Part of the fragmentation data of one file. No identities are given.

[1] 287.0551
153.018 3
287.055 100

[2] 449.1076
153.019 4
287.055 100

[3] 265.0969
206.084 100
219.090 10

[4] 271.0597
271.060 100

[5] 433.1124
271.060 100

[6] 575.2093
271.060 100

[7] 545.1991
545.199 100

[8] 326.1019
287.055 100

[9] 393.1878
287.055 100

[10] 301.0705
258.052 10
286.047 14
301.071 100

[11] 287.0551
153.018 7
287.055 100

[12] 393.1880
153.018 6
287.055 100

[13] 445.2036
153.018 7
271.060 17
287.055 100

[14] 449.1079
153.018 7
287.055 100

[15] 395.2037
271.060 100
272.063 10

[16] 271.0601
271.060 100

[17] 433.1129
271.060 100

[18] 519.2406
519.240 100

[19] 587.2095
587.210 100

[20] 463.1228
258.052 18
286.047 100
301.070 16

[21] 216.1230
136.062 100

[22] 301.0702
258.052 21
286.047 100
301.070 16

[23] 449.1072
258.052 20
286.047 100

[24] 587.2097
587.209 100

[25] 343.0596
285.054 100
299.070 33
313.049 87
327.065 58
341.045 48
341.079 3

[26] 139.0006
136.062 100

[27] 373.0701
285.054 100
299.070 26
313.049 77
327.065 50
341.045 44
341.080 1
343.059 1

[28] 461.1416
461.141 100

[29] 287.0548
287.055 100

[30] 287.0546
287.054 100

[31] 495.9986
402.012 88
417.984 100

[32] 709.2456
709.245 100

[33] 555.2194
555.220 100

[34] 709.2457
709.245 100

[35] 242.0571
242.057 100

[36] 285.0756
242.057 11
270.052 1
285.076 100

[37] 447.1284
242.057 11
285.076 100

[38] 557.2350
287.055 100

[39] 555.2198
555.220 100

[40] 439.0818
327.064 100

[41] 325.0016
139.055 7
153.018 87
161.024 15
241.049 10
287.055 100

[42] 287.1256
135.044 10
139.055 8
153.018 100
161.023 17
213.054 3
241.049 12

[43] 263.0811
205.076 100
206.083 99

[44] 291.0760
206.084 2
242.057 14
285.075 100
286.079 2

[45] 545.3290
545.329 100

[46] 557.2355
341.043 100

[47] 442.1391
341.047 100

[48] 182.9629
108.962 100
178.953 63

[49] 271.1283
145.029 20
153.018 100

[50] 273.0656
145.029 20
153.018 100
271.060 80

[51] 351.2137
145.029 19
153.018 100
271.060 81
272.063 6
